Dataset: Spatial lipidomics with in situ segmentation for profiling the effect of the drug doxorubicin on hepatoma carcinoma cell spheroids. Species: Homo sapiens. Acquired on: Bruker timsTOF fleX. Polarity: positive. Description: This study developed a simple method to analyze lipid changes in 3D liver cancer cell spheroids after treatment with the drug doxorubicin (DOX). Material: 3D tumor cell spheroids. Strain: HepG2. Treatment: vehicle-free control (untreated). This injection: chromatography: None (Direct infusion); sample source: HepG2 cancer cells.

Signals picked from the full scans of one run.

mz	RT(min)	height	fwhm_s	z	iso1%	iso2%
433.234	6.19	4.2e3	0	1	31	-
311.240	6.19	4.0e3	1	1	23	-
760.576	6.20	1.4e4	4	1	46	-
732.545	6.20	1.0e4	1	1	42	-
706.530	6.20	6.6e3	1	1	40	-
754.526	6.20	5.7e3	3	1	40	-
758.560	6.20	5.0e3	1	-	-	-
734.559	6.20	4.9e3	4	-	-	-
783.561	6.20	4.0e3	3	1	56	-
261.084	6.20	3.5e3	2	-	-	-
395.111	6.20	6.4e3	1	-	-	-
273.036	6.20	1.3e4	0	-	-	-
273.036	6.22	1.2e4	1	-	-	-
782.557	6.22	9.8e3	3	-	-	-
361.967	6.22	3.7e3	1	1	37	-
808.573	6.23	4.3e3	2	1	46	-
760.576	6.25	8.1e3	1	1	42	-
732.545	6.25	8.1e3	1	1	44	23
758.561	6.25	4.1e3	1	1	50	-
786.591	6.25	3.9e3	1	-	-	-
283.057	6.25	6.3e3	1	1	29	-
457.014	6.26	4.3e3	1	1	13	-
381.813	6.26	1.9e4	1	-	-	-
495.708	6.26	1.6e4	1	-	-	-
360.701	6.26	9.1e3	1	-	-	-
246.807	6.26	8.5e3	1	-	-	-
610.611	6.26	7.1e3	1	-	-	-
364.811	6.26	7.0e3	1	-	-	-
494.716	6.26	5.0e3	1	-	-	-
433.234	6.27	5.6e3	1	1	38	-
247.085	6.27	4.3e3	1	1	20	-
357.974	6.27	3.9e3	1	1	22	21
361.968	6.28	6.7e3	1	1	40	-
283.057	6.28	5.6e3	1	1	29	-
732.545	6.28	4.9e3	1	1	44	26
760.576	6.28	4.7e3	1	1	47	12
239.103	6.28	3.6e3	1	1	11	-
261.084	6.28	4.1e3	1	-	-	-
760.576	6.30	1.3e4	0	-	-	-
273.036	6.30	1.1e4	0	1	15	-
